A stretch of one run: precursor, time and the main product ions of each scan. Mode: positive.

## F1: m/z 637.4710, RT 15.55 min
1) 231.0922=96
2) 311.3056=269
3) 313.1678=96
4) 313.1924=304
5) 314.1940=125
6) 397.2768=1000
7) 398.2863=658
8) 425.3376=87
9) 470.2117=96
10) 529.9778=144

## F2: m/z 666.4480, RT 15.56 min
1) 447.2988=375
2) 497.2812=600
3) 553.3454=788
4) 554.3409=1000
5) 609.3969=300
6) 610.4054=842
7) 610.4243=718
8) 611.4042=419
9) 664.6111=312
10) 666.4493=772

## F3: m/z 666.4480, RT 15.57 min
1) 410.2769=192
2) 496.2835=232
3) 497.2798=343
4) 552.3353=218
5) 553.3282=365
6) 553.3486=187
7) 554.3381=593
8) 609.3954=272
9) 610.4085=1000
10) 666.4508=361

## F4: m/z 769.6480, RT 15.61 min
1) 108.0787=469
2) 417.3012=214
3) 430.8577=296
4) 530.6445=439
5) 556.9719=490
6) 632.1741=224
7) 663.4703=204
8) 685.4359=1000

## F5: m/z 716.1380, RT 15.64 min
1) 115.0801=717
2) 337.2345=435
3) 374.2383=674
4) 387.3257=543
5) 415.0659=435
6) 476.3011=1000
7) 511.9697=478
8) 657.3373=456
9) 679.4599=500
10) 707.0280=630

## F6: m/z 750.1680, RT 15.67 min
1) 390.9216=79
2) 409.2169=67
3) 424.2384=71
4) 434.1113=90
5) 575.4184=82
6) 621.3976=67
7) 663.4441=101
8) 750.1741=1000

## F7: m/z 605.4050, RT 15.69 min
1) 172.0631=367
2) 257.0380=449
3) 259.1151=367
4) 277.1937=877
5) 323.1650=449
6) 327.1089=367
7) 405.2718=510
8) 439.2062=388
9) 495.2604=857
10) 546.4846=1000

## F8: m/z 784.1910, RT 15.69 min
1) 116.9954=236
2) 226.8913=226
3) 240.9672=204
4) 273.1350=269
5) 284.1791=194
6) 480.0146=204
7) 524.3945=194
8) 635.0175=258
9) 667.7894=226
10) 784.1964=1000

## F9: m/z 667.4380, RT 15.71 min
1) 338.2390=604
2) 373.1255=743
3) 441.1136=743
4) 476.7930=604
5) 485.9917=697
6) 508.3390=906
7) 553.3810=999
8) 650.5938=1000

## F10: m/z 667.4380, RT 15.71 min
1) 259.1018=1000
2) 283.2888=295
3) 319.1116=333
4) 328.9330=500
5) 387.2401=384
6) 525.8414=333
7) 646.9161=410

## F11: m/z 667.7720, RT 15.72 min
1) 277.0869=562
2) 477.0983=363
3) 490.6766=1000
4) 512.8303=337
5) 527.3733=350
6) 583.0800=350
7) 613.2086=662
8) 656.0773=300

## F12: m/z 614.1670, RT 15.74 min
1) 133.0869=487
2) 177.1083=342
3) 191.0647=382
4) 221.0904=447
5) 265.1653=342
6) 285.0614=434
7) 356.0634=579
8) 358.0691=1000
9) 359.0840=737
10) 404.0026=329

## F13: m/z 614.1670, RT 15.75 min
1) 123.9443=333
2) 177.1056=430
3) 223.0874=1000
4) 267.0074=344
5) 356.0889=548
6) 357.0604=871
7) 357.0814=398
8) 358.0719=656
9) 359.0650=645
10) 437.0974=365

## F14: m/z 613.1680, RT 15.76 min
1) 221.0812=221
2) 222.0863=241
3) 223.0873=196
4) 283.0501=159
5) 355.0701=122
6) 356.0742=858
7) 357.0718=1000
8) 358.0585=181
9) 358.0713=556
10) 418.0440=115

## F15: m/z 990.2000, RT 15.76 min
1) 217.9261=12
2) 584.4633=11
3) 631.5077=11
4) 649.1517=13
5) 668.6378=14
6) 745.5795=11
7) 904.9445=12
8) 974.8697=11
9) 978.2568=13
10) 990.1904=1000

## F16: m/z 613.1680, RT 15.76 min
1) 223.0828=157
2) 223.0922=143
3) 284.0490=143
4) 355.0792=258
5) 356.0683=294
6) 357.0589=281
7) 357.0784=1000
8) 358.0721=948
9) 359.0663=192
10) 417.0316=184

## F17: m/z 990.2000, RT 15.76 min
1) 174.9942=11
2) 587.5727=17
3) 809.2038=22
4) 952.6353=8
5) 957.2010=11
6) 988.6313=8
7) 990.1891=1000

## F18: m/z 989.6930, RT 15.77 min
1) 217.1446=12
2) 311.0058=13
3) 574.4335=13
4) 648.1218=11
5) 682.9215=12
6) 693.9998=17
7) 702.1719=25
8) 826.8173=15
9) 874.5630=24
10) 989.6878=1000

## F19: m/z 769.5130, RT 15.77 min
1) 249.9137=70
2) 253.2870=37
3) 258.1631=53
4) 280.1223=35
5) 312.3012=42
6) 495.4449=46
7) 611.2965=35
8) 688.9631=49
9) 692.3169=96
10) 769.5210=1000

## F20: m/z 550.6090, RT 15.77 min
1) 111.1195=935
2) 215.1303=581
3) 267.0607=935
4) 288.1287=645
5) 292.1986=613
6) 322.2292=871
7) 367.2018=677
8) 383.1717=613
9) 440.2052=1000
10) 467.1054=774

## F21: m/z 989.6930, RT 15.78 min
1) 258.9427=19
2) 494.5382=17
3) 553.2531=26
4) 728.6902=20
5) 735.2563=19
6) 785.5217=17
7) 830.0208=17
8) 890.3304=17
9) 916.9678=17
10) 989.6876=1000

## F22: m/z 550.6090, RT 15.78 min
1) 186.9824=537
2) 261.1054=1000
3) 279.1509=512
4) 372.1631=659
5) 383.1785=439
6) 495.2656=439
7) 496.2711=830
8) 520.2681=610

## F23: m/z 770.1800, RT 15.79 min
1) 305.1357=125
2) 389.2331=138
3) 390.2326=129
4) 420.3381=90
5) 430.8848=90
6) 431.2780=112
7) 496.4197=86
8) 558.9489=120
9) 659.5485=86
10) 770.1815=1000

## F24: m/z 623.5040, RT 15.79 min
1) 108.0900=611
2) 195.0980=611
3) 313.1978=611
4) 336.9404=806
5) 343.2205=861
6) 411.1678=777
7) 414.1910=667
8) 463.8148=806
9) 540.9603=777
10) 579.3614=1000

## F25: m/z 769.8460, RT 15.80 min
1) 231.1569=18
2) 311.0967=28
3) 414.1005=33
4) 525.4612=25
5) 555.3696=19
6) 594.7368=20
7) 631.7979=22
8) 677.4202=19
9) 702.4398=44
10) 769.8548=1000

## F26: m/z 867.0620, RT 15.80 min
1) 381.2437=702
2) 441.1403=532
3) 475.2422=447
4) 764.9189=447
5) 768.7751=1000
6) 788.7128=404

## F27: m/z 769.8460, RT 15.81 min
1) 198.1246=54
2) 419.0309=79
3) 433.0502=76
4) 555.9385=37
5) 599.1461=39
6) 641.4440=50
7) 678.4472=39
8) 716.2674=52
9) 732.4547=56
10) 769.8498=1000

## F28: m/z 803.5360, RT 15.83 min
1) 411.2144=60
2) 452.1695=69
3) 537.3313=69
4) 591.2186=83
5) 652.3043=63
6) 681.6279=63
7) 698.8522=60
8) 737.5167=112
9) 754.6041=60
10) 803.5418=1000

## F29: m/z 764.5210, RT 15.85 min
1) 208.2087=196
2) 270.1861=485
3) 393.9376=247
4) 394.0223=186
5) 462.3735=186
6) 643.4550=237
7) 682.9427=196
8) 743.2324=278
9) 764.5292=1000

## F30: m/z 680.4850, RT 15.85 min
1) 152.1136=788
2) 263.1352=788
3) 283.2164=315
4) 407.0311=350
5) 461.0032=403
6) 546.0708=368
7) 626.6085=403
8) 637.0523=368
9) 663.5823=333
10) 680.4893=1000

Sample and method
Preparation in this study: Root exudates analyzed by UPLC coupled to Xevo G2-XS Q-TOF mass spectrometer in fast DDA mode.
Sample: run type: pooled QC
Study: CoverCrop RootExudates LCMS/MS DDA
